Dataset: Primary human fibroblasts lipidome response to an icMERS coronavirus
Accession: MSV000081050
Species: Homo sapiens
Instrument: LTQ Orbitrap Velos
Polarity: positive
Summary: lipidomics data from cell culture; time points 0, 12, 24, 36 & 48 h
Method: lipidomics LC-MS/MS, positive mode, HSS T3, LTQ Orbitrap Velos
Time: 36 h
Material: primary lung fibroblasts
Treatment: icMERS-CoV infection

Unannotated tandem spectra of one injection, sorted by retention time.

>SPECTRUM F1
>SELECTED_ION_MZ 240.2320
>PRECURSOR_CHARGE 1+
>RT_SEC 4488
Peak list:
98.074 : 7.9
112.066 : 8.3
138.129 : 5.9
142.182 : 6.4
145.075 : 10.4
151.870 : 6.0
164.108 : 6.8
180.129 : 13.0
181.122 : 67.5
181.974 : 70.1
185.135 : 5.7
194.214 : 18.3
197.181 : 13.4
198.164 : 9.6
199.152 : 6.2
222.199 : 100.0
223.259 : 84.3
224.236 : 9.0

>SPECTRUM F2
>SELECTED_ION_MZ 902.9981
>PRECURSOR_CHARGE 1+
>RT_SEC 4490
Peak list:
183.203 : 2.2
211.255 : 4.3
225.274 : 1.4
267.116 : 2.3
281.319 : 1.7
295.291 : 1.4
575.715 : 1.5
577.763 : 1.5
601.801 : 1.5
603.674 : 17.8
604.548 : 1.8
630.029 : 1.8
818.963 : 1.9
843.495 : 2.2
844.565 : 2.5
868.091 : 1.5
884.704 : 13.6
886.059 : 100.0

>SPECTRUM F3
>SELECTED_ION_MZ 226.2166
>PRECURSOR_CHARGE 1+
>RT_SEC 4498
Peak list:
109.001 : 5.8
123.071 : 8.5
127.066 : 6.0
136.146 : 6.4
137.095 : 4.4
155.158 : 17.2
156.130 : 8.1
166.165 : 77.1
167.096 : 21.7
169.169 : 13.3
180.190 : 10.5
181.188 : 6.7
184.216 : 16.1
185.070 : 6.8
191.177 : 6.0
208.245 : 100.0
209.218 : 38.2
210.101 : 7.8

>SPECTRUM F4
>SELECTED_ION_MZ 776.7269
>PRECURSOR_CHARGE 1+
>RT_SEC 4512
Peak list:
104.066 : 2.8
124.999 : 2.8
180.093 : 2.3
184.073 : 100.0
185.077 : 17.7
186.077 : 2.7
197.965 : 2.3
208.182 : 1.9
237.937 : 2.4
300.326 : 2.7
320.880 : 2.3
321.916 : 2.4
385.275 : 5.8
450.214 : 2.2
453.070 : 2.5
652.603 : 9.2
719.953 : 2.5
772.918 : 2.4

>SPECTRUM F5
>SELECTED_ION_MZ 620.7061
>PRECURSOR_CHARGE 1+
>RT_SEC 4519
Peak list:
619.694 : 22.9
620.440 : 0.5
620.706 : 100.0
620.885 : 0.6
620.929 : 0.5
620.970 : 0.6

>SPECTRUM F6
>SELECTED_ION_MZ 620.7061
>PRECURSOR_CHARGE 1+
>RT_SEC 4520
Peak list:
602.615 : 100.0
603.555 : 95.2

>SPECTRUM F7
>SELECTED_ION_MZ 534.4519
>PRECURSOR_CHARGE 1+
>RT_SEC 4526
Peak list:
176.166 : 6.3
253.222 : 7.5
283.232 : 7.0
313.390 : 6.8
351.394 : 12.4
439.365 : 19.7
444.320 : 13.9
457.561 : 7.5
464.671 : 9.7
471.007 : 6.8
475.383 : 10.3
476.378 : 17.7
489.513 : 26.3
490.587 : 10.6
499.497 : 18.3
502.489 : 6.3
516.579 : 100.0
517.509 : 71.1

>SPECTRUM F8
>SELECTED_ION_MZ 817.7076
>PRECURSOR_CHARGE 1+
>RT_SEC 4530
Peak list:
183.975 : 100.0
184.978 : 23.2
185.973 : 6.6
757.669 : 1.6
758.712 : 1.4
799.786 : 27.8
800.860 : 2.2

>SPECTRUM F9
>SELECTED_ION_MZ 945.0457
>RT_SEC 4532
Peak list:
197.202 : 2.9
253.247 : 3.2
620.822 : 2.2
636.860 : 9.4
643.551 : 4.4
704.015 : 3.4
838.398 : 2.3
859.827 : 3.5
860.671 : 2.3
867.251 : 2.5
881.740 : 3.3
884.846 : 3.4
885.848 : 4.2
886.961 : 6.3
909.295 : 3.7
910.131 : 2.0
926.880 : 30.3
928.082 : 100.0

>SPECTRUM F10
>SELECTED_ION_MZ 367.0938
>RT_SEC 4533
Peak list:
187.170 : 1.8
191.150 : 1.9
223.166 : 1.7
265.233 : 2.7
269.291 : 2.0
293.310 : 2.0
307.185 : 8.1
309.034 : 100.0
321.358 : 7.9
322.170 : 1.7
324.091 : 3.8
325.392 : 2.3
331.319 : 5.9
332.263 : 3.6
339.328 : 2.6
340.115 : 36.4
349.334 : 43.2
350.329 : 2.7

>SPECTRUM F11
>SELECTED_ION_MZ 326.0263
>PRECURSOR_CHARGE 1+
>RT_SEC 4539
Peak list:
132.100 : 6.7
139.095 : 2.5
176.128 : 3.1
240.169 : 5.0
248.261 : 2.7
265.981 : 100.0
267.160 : 39.2
268.295 : 12.6
269.285 : 4.9
270.231 : 2.7
277.209 : 3.2
281.343 : 2.6
284.269 : 9.6
290.332 : 3.2
298.291 : 3.4
307.349 : 12.1
308.293 : 61.0
309.333 : 41.1

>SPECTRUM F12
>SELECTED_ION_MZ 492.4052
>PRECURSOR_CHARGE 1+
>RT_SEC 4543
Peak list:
190.187 : 2.8
236.181 : 3.0
307.295 : 2.6
321.179 : 4.7
347.373 : 2.9
357.186 : 2.5
393.394 : 5.8
420.381 : 2.7
430.466 : 4.1
432.364 : 9.1
433.433 : 5.0
434.350 : 8.9
447.464 : 100.0
454.368 : 2.8
457.323 : 7.5
462.153 : 2.8
474.493 : 44.4
475.428 : 34.9

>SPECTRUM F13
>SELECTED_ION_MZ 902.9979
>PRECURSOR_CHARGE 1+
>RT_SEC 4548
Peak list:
590.738 : 30.3
591.783 : 14.2
603.664 : 8.6
646.863 : 14.3
647.845 : 6.1
885.058 : 65.1
886.072 : 100.0

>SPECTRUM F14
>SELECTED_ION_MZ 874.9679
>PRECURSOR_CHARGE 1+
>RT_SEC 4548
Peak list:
155.170 : 2.1
184.073 : 54.7
290.952 : 1.8
304.258 : 2.0
318.212 : 2.1
362.096 : 2.6
395.277 : 2.1
436.421 : 2.3
465.842 : 2.8
562.626 : 3.0
603.140 : 2.2
615.711 : 2.2
705.766 : 1.9
755.267 : 2.3
815.597 : 3.6
856.966 : 4.6
857.176 : 1.9
874.968 : 100.0

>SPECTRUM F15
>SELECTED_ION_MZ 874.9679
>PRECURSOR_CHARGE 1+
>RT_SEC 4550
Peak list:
519.545 : 6.2
563.596 : 7.5
575.751 : 20.5
577.804 : 8.7
590.887 : 9.2
601.811 : 12.2
618.937 : 11.9
689.930 : 12.8
811.662 : 6.7
814.870 : 8.3
815.774 : 56.4
816.877 : 14.3
821.815 : 7.1
839.261 : 6.2
839.923 : 15.2
848.626 : 6.1
856.994 : 62.9
858.063 : 100.0

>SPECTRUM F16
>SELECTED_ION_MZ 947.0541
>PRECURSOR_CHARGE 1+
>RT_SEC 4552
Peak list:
281.289 : 3.9
307.318 : 2.8
535.510 : 3.6
647.787 : 2.8
663.637 : 3.7
675.814 : 3.5
737.617 : 3.3
782.614 : 3.0
843.532 : 2.4
883.945 : 2.9
886.844 : 7.1
887.688 : 5.3
888.765 : 2.5
894.042 : 2.8
911.005 : 4.9
928.501 : 11.4
929.264 : 30.2
930.113 : 100.0

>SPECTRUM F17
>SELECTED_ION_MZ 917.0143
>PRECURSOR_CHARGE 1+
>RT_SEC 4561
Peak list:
309.320 : 5.8
356.405 : 5.4
543.755 : 4.8
594.888 : 7.5
608.738 : 7.7
633.893 : 6.9
643.839 : 5.5
730.594 : 5.4
839.687 : 6.1
855.420 : 5.4
857.911 : 31.7
858.744 : 12.2
859.821 : 10.2
874.966 : 5.7
880.033 : 8.3
897.576 : 6.0
898.831 : 57.5
899.898 : 100.0

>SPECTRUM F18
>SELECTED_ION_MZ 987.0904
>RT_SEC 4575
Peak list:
211.150 : 4.6
453.069 : 8.3
615.919 : 5.0
678.588 : 21.6
679.675 : 4.6
687.783 : 10.2
829.015 : 5.5
853.178 : 5.2
855.062 : 6.9
856.651 : 5.0
898.253 : 4.8
909.745 : 5.1
913.910 : 6.5
951.892 : 5.1
967.200 : 4.7
969.160 : 79.0
970.087 : 68.6
987.100 : 100.0

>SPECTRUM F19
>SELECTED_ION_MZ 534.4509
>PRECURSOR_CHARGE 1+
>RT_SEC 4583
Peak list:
235.266 : 6.9
295.716 : 4.5
306.242 : 4.8
380.419 : 4.6
449.420 : 9.3
458.487 : 7.2
460.355 : 4.6
461.490 : 4.3
468.970 : 5.3
471.352 : 4.4
474.320 : 10.1
475.494 : 11.5
476.441 : 10.4
492.579 : 5.5
498.520 : 6.3
499.707 : 11.6
516.527 : 100.0
517.497 : 43.9

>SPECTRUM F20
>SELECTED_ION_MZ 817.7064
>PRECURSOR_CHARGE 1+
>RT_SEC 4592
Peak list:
184.016 : 100.0
185.011 : 17.3
186.088 : 6.8
758.567 : 1.3
799.789 : 19.0
800.843 : 2.1
808.986 : 1.0

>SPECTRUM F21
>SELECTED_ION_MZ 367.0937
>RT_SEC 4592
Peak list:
136.123 : 56.6
149.132 : 100.0
159.116 : 97.6
224.981 : 86.3
233.094 : 61.6
250.176 : 57.9
299.182 : 55.5
299.982 : 66.5
349.305 : 68.3

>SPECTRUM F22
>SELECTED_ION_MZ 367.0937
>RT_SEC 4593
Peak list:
111.002 : 3.0
137.149 : 4.8
181.039 : 2.0
183.204 : 3.0
241.293 : 2.7
257.204 : 1.9
265.121 : 3.0
283.329 : 2.4
305.359 : 2.6
307.136 : 12.6
308.968 : 100.0
325.151 : 2.7
331.291 : 7.8
339.260 : 2.7
340.064 : 27.2
348.335 : 6.7
349.280 : 52.1
350.392 : 9.3

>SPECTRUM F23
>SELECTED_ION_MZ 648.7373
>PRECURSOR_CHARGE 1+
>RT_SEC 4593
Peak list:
340.394 : 1.0
648.737 : 100.0

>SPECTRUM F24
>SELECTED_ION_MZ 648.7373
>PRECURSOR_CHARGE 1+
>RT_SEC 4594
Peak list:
630.651 : 100.0

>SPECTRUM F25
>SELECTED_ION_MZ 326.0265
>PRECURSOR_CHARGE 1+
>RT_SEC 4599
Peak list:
132.077 : 8.5
137.170 : 2.9
152.085 : 4.5
154.049 : 3.0
167.978 : 4.3
183.145 : 3.2
214.149 : 4.1
228.081 : 3.2
239.267 : 3.9
241.095 : 2.9
266.006 : 100.0
267.134 : 39.1
268.135 : 10.7
284.276 : 8.8
290.218 : 7.5
291.745 : 6.5
308.298 : 48.3
309.323 : 13.8

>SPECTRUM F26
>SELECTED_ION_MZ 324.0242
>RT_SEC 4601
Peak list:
222.977 : 15.9
264.003 : 43.7
264.987 : 100.0
282.997 : 1.4

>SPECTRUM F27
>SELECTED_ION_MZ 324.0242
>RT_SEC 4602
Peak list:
123.141 : 6.6
155.085 : 5.2
179.229 : 10.8
211.055 : 7.7
224.236 : 7.3
226.249 : 9.1
235.204 : 5.2
261.174 : 6.7
263.260 : 10.3
264.175 : 100.0
265.152 : 81.4
266.186 : 32.5
281.197 : 14.1
282.273 : 12.0
288.303 : 5.9
305.287 : 41.6
306.267 : 61.5
307.272 : 38.9

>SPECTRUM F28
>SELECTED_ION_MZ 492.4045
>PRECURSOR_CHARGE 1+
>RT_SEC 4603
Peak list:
284.165 : 4.6
325.103 : 6.5
367.406 : 4.6
388.208 : 4.0
400.299 : 7.2
408.401 : 4.8
418.312 : 5.5
429.333 : 3.6
432.370 : 17.9
433.328 : 8.9
434.475 : 16.0
435.091 : 4.4
439.410 : 5.0
447.356 : 100.0
449.369 : 4.1
456.521 : 5.7
474.415 : 80.3
475.489 : 37.0

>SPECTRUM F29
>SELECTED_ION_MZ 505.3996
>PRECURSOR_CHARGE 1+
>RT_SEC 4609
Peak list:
176.048 : 6.1
255.731 : 6.1
303.349 : 4.5
378.417 : 4.5
385.299 : 9.1
415.464 : 5.0
429.130 : 8.6
433.366 : 8.0
445.269 : 20.4
447.307 : 29.2
459.439 : 6.2
469.502 : 13.4
487.403 : 100.0
488.449 : 42.0
496.188 : 12.8
496.917 : 24.0
497.579 : 5.0
498.264 : 6.9

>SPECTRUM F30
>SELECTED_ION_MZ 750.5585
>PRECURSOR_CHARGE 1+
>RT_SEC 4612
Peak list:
101.108 : 2.1
155.849 : 2.6
184.073 : 100.0
185.076 : 24.4
186.077 : 5.9
338.378 : 8.0
339.381 : 11.1
365.763 : 2.6
387.293 : 3.6
424.988 : 2.6
453.372 : 2.6
466.374 : 2.5
626.584 : 4.7
657.093 : 3.0

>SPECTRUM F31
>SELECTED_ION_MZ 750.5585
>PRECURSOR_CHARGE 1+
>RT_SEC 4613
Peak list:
184.033 : 74.1
300.334 : 48.5
301.285 : 72.9
302.329 : 15.1
361.301 : 14.5
364.359 : 59.4
386.341 : 12.1
387.389 : 25.5
390.354 : 100.0
392.289 : 11.0
626.663 : 65.2
661.941 : 12.7
663.406 : 16.7
690.452 : 14.3
692.748 : 17.1
732.597 : 78.3
733.719 : 11.0
742.307 : 11.6

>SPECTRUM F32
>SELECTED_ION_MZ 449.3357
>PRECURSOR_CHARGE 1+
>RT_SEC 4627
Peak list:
85.102 : 14.1
141.084 : 26.8
142.140 : 17.5
143.172 : 7.6
289.232 : 16.1
290.242 : 34.4
291.263 : 52.1
308.311 : 12.7
309.290 : 9.9
375.272 : 6.0
387.454 : 7.2
388.225 : 9.8
389.330 : 12.4
391.319 : 24.2
392.424 : 5.5
406.462 : 7.0
431.389 : 100.0
432.435 : 21.2

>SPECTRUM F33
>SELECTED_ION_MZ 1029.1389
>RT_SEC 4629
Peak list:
317.184 : 4.8
356.027 : 8.3
447.420 : 5.3
619.857 : 4.8
632.436 : 8.8
740.201 : 4.6
797.618 : 5.0
829.734 : 4.7
862.049 : 5.2
936.190 : 9.9
951.902 : 6.4
969.392 : 19.1
970.193 : 5.0
983.077 : 8.1
993.173 : 6.0
998.831 : 9.9
1010.908 : 28.1
1012.110 : 100.0

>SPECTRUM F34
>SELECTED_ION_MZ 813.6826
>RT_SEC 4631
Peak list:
183.958 : 100.0
185.053 : 2.2
444.435 : 1.0
571.678 : 1.6
630.811 : 1.1
673.517 : 2.7
689.660 : 3.1
692.531 : 1.4
728.778 : 1.3
751.833 : 1.1
753.381 : 3.5
754.638 : 10.4
755.522 : 2.3
771.347 : 1.5
795.716 : 39.5
796.401 : 3.6

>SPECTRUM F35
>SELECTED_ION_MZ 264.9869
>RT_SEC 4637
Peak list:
132.138 : 4.1
133.142 : 4.2
181.024 : 1.4
205.974 : 1.2
206.975 : 1.5
207.003 : 2.3
207.977 : 1.9
221.993 : 14.3
222.977 : 100.0
223.978 : 73.8
224.979 : 39.5
241.987 : 2.0
247.166 : 1.1
247.243 : 1.1
247.972 : 4.1
264.987 : 63.6

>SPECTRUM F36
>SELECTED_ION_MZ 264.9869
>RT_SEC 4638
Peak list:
97.099 : 4.9
115.046 : 4.4
121.078 : 4.3
123.101 : 5.4
132.144 : 59.7
133.172 : 100.0
134.137 : 17.3
135.112 : 5.3
149.050 : 6.3
177.052 : 5.7
181.128 : 13.4
205.243 : 6.3
206.229 : 5.7
219.223 : 11.4
221.250 : 8.5
246.218 : 5.2
247.275 : 76.2
248.203 : 12.0

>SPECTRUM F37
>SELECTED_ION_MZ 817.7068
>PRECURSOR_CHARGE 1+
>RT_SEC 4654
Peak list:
184.017 : 100.0
184.995 : 27.1
186.025 : 8.0
587.545 : 1.0
714.056 : 1.4
757.705 : 1.1
758.739 : 3.3
759.786 : 1.3
781.968 : 1.6
787.895 : 2.0
799.893 : 29.0
800.686 : 2.4

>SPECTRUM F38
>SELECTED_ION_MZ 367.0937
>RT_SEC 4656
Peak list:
181.071 : 2.3
226.257 : 1.6
237.254 : 2.3
241.223 : 2.5
261.261 : 2.1
271.328 : 1.5
307.312 : 15.9
309.023 : 100.0
311.232 : 2.6
321.227 : 2.2
322.080 : 2.2
324.274 : 2.8
325.290 : 4.1
331.404 : 4.5
336.285 : 1.9
340.153 : 37.2
349.393 : 37.8
350.396 : 3.3

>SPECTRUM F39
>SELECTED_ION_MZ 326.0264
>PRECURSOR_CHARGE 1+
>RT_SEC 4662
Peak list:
132.117 : 4.3
224.170 : 3.2
226.184 : 4.8
239.245 : 7.8
255.307 : 2.9
263.238 : 5.6
265.272 : 6.4
266.112 : 100.0
267.088 : 36.6
268.096 : 4.5
280.244 : 4.5
281.200 : 3.5
282.347 : 3.3
284.293 : 5.7
290.229 : 3.7
307.385 : 13.0
308.358 : 56.5
309.325 : 11.4

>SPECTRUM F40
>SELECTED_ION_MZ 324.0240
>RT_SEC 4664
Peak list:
222.977 : 19.0
264.003 : 44.7
264.987 : 100.0

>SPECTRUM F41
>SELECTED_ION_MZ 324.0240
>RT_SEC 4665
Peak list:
123.091 : 6.1
161.123 : 4.5
179.000 : 3.9
180.092 : 5.7
222.280 : 6.1
226.245 : 6.9
247.274 : 3.8
252.096 : 4.0
264.021 : 95.3
265.091 : 83.4
266.179 : 14.1
267.280 : 10.4
279.272 : 12.7
282.274 : 6.1
283.062 : 4.8
305.367 : 18.9
306.340 : 100.0
307.278 : 20.7

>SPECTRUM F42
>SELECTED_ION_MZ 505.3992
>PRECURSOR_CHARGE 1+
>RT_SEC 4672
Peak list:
319.303 : 5.0
363.232 : 5.8
377.384 : 4.1
417.404 : 6.6
418.340 : 6.3
445.429 : 17.8
446.364 : 7.7
447.346 : 31.4
448.305 : 4.3
459.744 : 5.0
461.368 : 5.0
469.409 : 10.1
470.531 : 4.3
478.342 : 3.9
487.469 : 100.0
488.463 : 20.0
496.802 : 10.4
497.560 : 8.5

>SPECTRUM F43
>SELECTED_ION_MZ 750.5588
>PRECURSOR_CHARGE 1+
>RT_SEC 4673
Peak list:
162.103 : 2.5
184.073 : 100.0
185.077 : 21.9
186.077 : 10.7
205.130 : 2.8
215.920 : 2.4
225.889 : 2.8
269.298 : 2.5
350.718 : 2.6
356.363 : 3.1
387.288 : 6.4
390.266 : 2.9
472.877 : 2.4
490.088 : 2.8
514.471 : 2.7
586.616 : 2.7
626.584 : 6.3
633.978 : 3.1

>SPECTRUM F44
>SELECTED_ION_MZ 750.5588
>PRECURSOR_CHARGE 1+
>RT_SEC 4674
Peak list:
184.138 : 100.0
185.119 : 9.1
186.034 : 15.3
361.427 : 21.6
364.347 : 66.3
378.271 : 12.9
387.449 : 9.2
390.380 : 87.1
392.419 : 25.3
521.481 : 8.1
609.636 : 9.7
626.759 : 80.8
663.682 : 10.2
690.689 : 8.7
707.564 : 9.6
714.444 : 10.2
732.784 : 55.8
733.731 : 32.8

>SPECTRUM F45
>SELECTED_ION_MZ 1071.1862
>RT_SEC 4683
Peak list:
241.249 : 8.3
594.528 : 12.1
680.116 : 12.6
696.849 : 16.7
761.717 : 9.7
811.882 : 10.2
819.227 : 8.2
856.968 : 18.1
910.129 : 8.4
927.657 : 19.7
941.127 : 9.0
951.007 : 9.3
1011.208 : 26.1
1012.213 : 17.7
1035.527 : 14.8
1041.596 : 13.6
1052.993 : 55.3
1054.202 : 100.0

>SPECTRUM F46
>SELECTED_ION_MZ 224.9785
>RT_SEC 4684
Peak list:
83.105 : 3.3
109.074 : 4.9
118.058 : 2.8
121.118 : 2.7
124.160 : 2.5
125.106 : 4.0
139.028 : 9.2
141.086 : 4.1
153.180 : 3.5
155.095 : 4.6
165.190 : 23.4
168.217 : 5.8
179.027 : 100.0
183.133 : 29.2
183.997 : 16.4
189.166 : 8.2
197.126 : 16.6
207.239 : 88.8

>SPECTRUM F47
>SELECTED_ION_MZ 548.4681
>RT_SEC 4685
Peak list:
176.982 : 8.7
306.080 : 9.5
418.263 : 34.4
419.358 : 10.1
475.428 : 100.0
479.700 : 8.5
488.238 : 21.1
489.288 : 53.0
490.341 : 24.0
491.173 : 10.2
504.357 : 10.1
505.385 : 11.2
512.249 : 12.5
519.276 : 8.5
530.393 : 71.9
531.415 : 92.8
539.935 : 68.0
540.549 : 30.5

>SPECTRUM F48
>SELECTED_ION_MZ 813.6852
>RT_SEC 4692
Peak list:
166.107 : 1.3
183.984 : 100.0
185.219 : 1.3
445.542 : 6.7
530.835 : 1.5
585.506 : 1.4
630.617 : 2.9
672.777 : 2.7
673.512 : 1.2
689.736 : 1.4
728.728 : 2.6
753.544 : 4.7
754.693 : 9.2
755.570 : 5.3
756.736 : 1.4
770.769 : 1.6
795.812 : 27.2
796.878 : 2.9

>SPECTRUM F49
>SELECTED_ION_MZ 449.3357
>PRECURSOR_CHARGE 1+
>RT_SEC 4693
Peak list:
86.098 : 10.8
100.025 : 8.1
141.146 : 45.0
142.080 : 45.3
149.165 : 13.8
290.264 : 70.0
291.240 : 99.9
308.320 : 18.7
309.311 : 10.1
317.239 : 8.9
364.230 : 9.0
389.316 : 19.2
390.175 : 10.5
391.259 : 51.0
393.299 : 10.2
431.525 : 100.0
432.435 : 22.6
433.318 : 15.1

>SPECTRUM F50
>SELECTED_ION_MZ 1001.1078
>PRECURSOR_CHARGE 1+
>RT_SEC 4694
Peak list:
599.574 : 14.3
653.848 : 24.7
745.856 : 26.1
772.839 : 14.3
773.667 : 43.0
838.831 : 40.0
839.918 : 50.9
848.894 : 21.4
867.043 : 26.6
877.698 : 19.3
885.169 : 12.4
916.767 : 99.4
926.089 : 31.2
940.837 : 21.5
942.145 : 14.5
964.707 : 19.9
983.000 : 94.5
984.091 : 100.0

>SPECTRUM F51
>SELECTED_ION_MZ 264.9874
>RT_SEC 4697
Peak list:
132.138 : 3.2
133.141 : 2.9
139.997 : 1.2
181.024 : 1.2
205.974 : 1.1
207.003 : 3.2
207.975 : 1.8
221.993 : 11.8
222.977 : 100.0
223.978 : 67.3
224.979 : 36.4
241.986 : 1.3
247.972 : 4.0
264.986 : 61.9

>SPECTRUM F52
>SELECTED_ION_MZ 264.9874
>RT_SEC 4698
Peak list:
121.027 : 4.1
132.109 : 60.7
133.042 : 87.5
134.149 : 27.0
150.160 : 5.1
167.194 : 5.8
175.187 : 3.2
177.064 : 10.5
179.118 : 3.1
181.028 : 7.6
201.168 : 5.2
204.178 : 5.4
207.039 : 12.3
209.221 : 3.2
223.265 : 8.0
229.214 : 2.8
247.124 : 100.0
248.179 : 3.6

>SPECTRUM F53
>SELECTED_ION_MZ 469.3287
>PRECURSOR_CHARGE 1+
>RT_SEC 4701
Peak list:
329.221 : 38.6
330.265 : 20.9
337.316 : 7.2
353.346 : 6.8
382.211 : 11.2
385.286 : 7.7
409.388 : 75.3
410.297 : 30.2
411.237 : 17.1
426.222 : 14.7
427.402 : 10.7
430.450 : 100.0
440.427 : 13.4
451.318 : 97.2
452.455 : 97.2
453.447 : 9.5
460.380 : 47.2
461.001 : 12.9

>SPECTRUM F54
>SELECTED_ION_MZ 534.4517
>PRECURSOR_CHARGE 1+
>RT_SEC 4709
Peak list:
447.509 : 11.2
450.335 : 25.1
454.491 : 8.5
461.483 : 9.7
473.703 : 15.9
474.354 : 22.1
475.495 : 21.1
476.488 : 17.6
477.423 : 9.8
478.565 : 9.8
487.495 : 8.9
492.772 : 10.1
498.600 : 12.8
499.563 : 16.5
506.857 : 11.6
516.527 : 100.0
517.509 : 51.4
525.452 : 15.9

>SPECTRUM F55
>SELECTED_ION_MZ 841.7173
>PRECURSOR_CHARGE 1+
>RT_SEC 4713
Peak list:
183.985 : 100.0
447.443 : 2.1
504.606 : 1.7
585.965 : 1.9
691.337 : 4.9
702.726 : 2.2
717.698 : 2.3
756.762 : 18.3
781.662 : 8.3
782.749 : 25.0
783.606 : 9.1
789.561 : 2.5
794.580 : 6.6
798.930 : 2.8
805.722 : 2.7
823.872 : 40.2
824.813 : 6.4
832.615 : 7.1

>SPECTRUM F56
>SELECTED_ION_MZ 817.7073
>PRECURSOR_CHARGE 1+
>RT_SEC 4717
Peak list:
184.013 : 100.0
184.978 : 15.9
186.089 : 6.7
295.038 : 1.3
697.930 : 1.1
757.547 : 2.0
758.693 : 3.4
773.786 : 1.0
781.833 : 1.7
797.902 : 1.0
799.802 : 32.5
800.916 : 3.0

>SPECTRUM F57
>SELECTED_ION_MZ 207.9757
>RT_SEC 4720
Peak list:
114.837 : 0.8
166.086 : 2.8
207.976 : 100.0

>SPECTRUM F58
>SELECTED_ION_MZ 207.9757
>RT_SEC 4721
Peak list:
109.004 : 36.1
113.073 : 8.6
148.160 : 12.4
150.140 : 11.2
151.090 : 14.4
180.218 : 24.9
190.144 : 35.3
191.189 : 100.0

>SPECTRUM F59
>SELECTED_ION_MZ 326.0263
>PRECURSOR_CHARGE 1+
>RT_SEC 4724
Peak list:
169.150 : 2.7
181.135 : 2.5
182.010 : 2.0
191.201 : 2.3
225.251 : 2.1
228.195 : 3.6
250.960 : 2.1
263.310 : 2.8
264.121 : 3.8
265.165 : 7.0
266.030 : 100.0
267.032 : 42.5
268.016 : 12.2
284.323 : 9.1
285.219 : 5.8
307.260 : 9.8
308.296 : 39.7
309.361 : 10.3

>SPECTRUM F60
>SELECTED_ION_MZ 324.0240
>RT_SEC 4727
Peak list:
222.977 : 17.6
264.003 : 45.7
264.987 : 100.0

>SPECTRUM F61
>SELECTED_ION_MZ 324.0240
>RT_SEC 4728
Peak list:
109.134 : 6.3
179.158 : 20.0
180.026 : 6.1
209.137 : 4.0
223.185 : 4.5
226.172 : 5.0
238.152 : 4.3
250.167 : 8.6
263.980 : 100.0
264.980 : 86.1
266.093 : 21.6
267.232 : 5.0
281.274 : 6.7
282.191 : 8.3
305.329 : 52.0
306.259 : 84.8
307.363 : 21.3
314.360 : 5.0

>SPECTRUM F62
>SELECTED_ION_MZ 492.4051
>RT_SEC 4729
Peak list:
270.295 : 16.9
281.109 : 3.6
314.157 : 3.7
361.249 : 7.7
380.332 : 3.8
407.142 : 3.4
432.080 : 17.2
433.391 : 15.0
434.250 : 29.4
439.318 : 4.4
446.241 : 3.4
447.377 : 100.0
448.332 : 5.8
450.267 : 8.3
457.339 : 6.1
474.436 : 43.7
475.401 : 32.8
483.871 : 14.2

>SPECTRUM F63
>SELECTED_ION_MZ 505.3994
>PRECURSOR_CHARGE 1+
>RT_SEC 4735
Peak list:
374.362 : 8.1
380.850 : 5.2
382.286 : 4.8
417.655 : 5.2
428.305 : 6.0
432.451 : 5.1
443.274 : 5.1
445.329 : 36.3
446.428 : 13.0
447.358 : 36.0
449.839 : 5.1
457.371 : 5.6
461.252 : 7.7
469.432 : 11.6
471.320 : 7.5
487.457 : 100.0
488.360 : 12.7
496.921 : 16.5

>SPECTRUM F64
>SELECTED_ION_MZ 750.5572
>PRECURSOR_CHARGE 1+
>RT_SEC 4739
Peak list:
184.016 : 71.4
185.081 : 25.6
361.284 : 11.7
364.315 : 57.5
390.267 : 100.0
392.377 : 20.4
481.531 : 9.7
609.733 : 17.6
619.552 : 8.9
626.757 : 52.3
665.578 : 14.4
690.427 : 27.3
692.602 : 11.6
707.530 : 11.7
708.394 : 12.2
714.681 : 12.6
732.630 : 82.1
733.524 : 17.8

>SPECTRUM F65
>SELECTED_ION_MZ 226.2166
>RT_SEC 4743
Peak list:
86.107 : 33.7
100.111 : 16.5
123.090 : 12.7
140.055 : 6.3
141.155 : 14.8
154.199 : 9.3
155.158 : 18.8
166.169 : 71.6
167.188 : 21.7
168.108 : 10.7
169.115 : 7.8
180.115 : 32.5
181.087 : 38.9
185.111 : 14.5
190.090 : 4.9
198.217 : 11.7
208.196 : 100.0
210.233 : 10.3

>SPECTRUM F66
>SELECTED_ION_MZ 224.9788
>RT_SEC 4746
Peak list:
99.103 : 1.9
102.137 : 3.1
123.119 : 3.4
124.107 : 1.3
137.115 : 4.9
141.147 : 3.1
165.091 : 6.4
166.102 : 4.8
168.181 : 1.6
177.188 : 1.4
179.040 : 100.0
183.154 : 16.4
184.033 : 21.2
197.090 : 5.0
206.181 : 2.3
207.166 : 63.3
208.176 : 5.0
209.186 : 2.1

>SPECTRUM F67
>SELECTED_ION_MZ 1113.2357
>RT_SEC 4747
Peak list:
565.618 : 9.1
810.937 : 8.3
837.763 : 26.1
840.856 : 9.6
864.019 : 9.8
864.862 : 9.7
870.468 : 17.5
939.605 : 8.5
987.851 : 8.1
992.925 : 9.5
1005.682 : 16.5
1006.293 : 8.6
1028.193 : 14.8
1028.999 : 8.6
1083.929 : 8.4
1089.195 : 8.5
1095.214 : 83.0
1096.306 : 100.0

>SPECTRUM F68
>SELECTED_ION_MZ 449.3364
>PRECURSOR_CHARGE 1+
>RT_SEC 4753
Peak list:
85.114 : 8.9
99.128 : 14.0
141.034 : 26.4
142.140 : 42.6
289.127 : 18.3
290.161 : 27.8
291.145 : 59.7
309.179 : 12.5
314.196 : 6.8
337.214 : 5.8
343.318 : 6.8
387.416 : 7.9
389.352 : 22.2
390.333 : 8.6
391.126 : 29.7
407.339 : 10.5
431.374 : 100.0
432.400 : 26.5

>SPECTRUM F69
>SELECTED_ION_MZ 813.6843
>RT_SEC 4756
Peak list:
184.007 : 100.0
184.818 : 1.3
525.650 : 1.1
562.491 : 1.1
576.653 : 1.7
675.378 : 1.1
691.592 : 1.2
728.791 : 1.1
740.468 : 1.4
753.781 : 5.2
754.820 : 9.8
755.789 : 3.4
771.645 : 1.4
795.872 : 21.8
796.878 : 5.0

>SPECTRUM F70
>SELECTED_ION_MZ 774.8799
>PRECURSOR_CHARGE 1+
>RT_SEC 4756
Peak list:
125.000 : 1.6
184.073 : 50.2
774.877 : 100.0

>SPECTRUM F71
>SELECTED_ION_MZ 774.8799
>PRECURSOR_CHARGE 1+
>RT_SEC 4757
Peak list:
184.032 : 100.0
185.103 : 6.5
390.417 : 7.7
633.888 : 6.1
715.523 : 5.8
731.714 : 6.2
732.732 : 8.8
756.785 : 8.3
757.749 : 11.1

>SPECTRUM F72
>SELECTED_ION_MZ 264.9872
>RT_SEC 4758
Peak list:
132.138 : 1.6
133.142 : 1.6
181.024 : 1.9
205.973 : 1.1
207.003 : 4.2
221.993 : 10.2
222.977 : 100.0
223.978 : 65.6
224.979 : 27.9
247.972 : 4.0
264.987 : 70.2

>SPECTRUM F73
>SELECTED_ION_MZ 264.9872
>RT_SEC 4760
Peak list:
109.038 : 6.8
123.091 : 11.0
132.156 : 89.2
133.059 : 100.0
134.075 : 22.0
139.117 : 7.8
151.179 : 10.4
177.143 : 18.8
181.080 : 26.2
191.153 : 6.6
205.060 : 26.2
206.987 : 19.2
209.223 : 6.6
219.251 : 11.0
223.238 : 7.8
229.190 : 10.2
246.273 : 9.2
247.215 : 93.0

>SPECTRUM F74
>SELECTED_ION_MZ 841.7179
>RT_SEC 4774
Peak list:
183.946 : 100.0
390.258 : 1.9
585.437 : 1.8
611.492 : 1.7
656.836 : 2.1
695.779 : 1.7
754.098 : 1.9
756.553 : 8.4
764.937 : 2.4
767.554 : 1.7
781.681 : 8.3
782.761 : 38.3
783.848 : 5.9
784.731 : 2.0
794.622 : 3.7
811.758 : 1.8
823.730 : 51.1
832.367 : 2.1
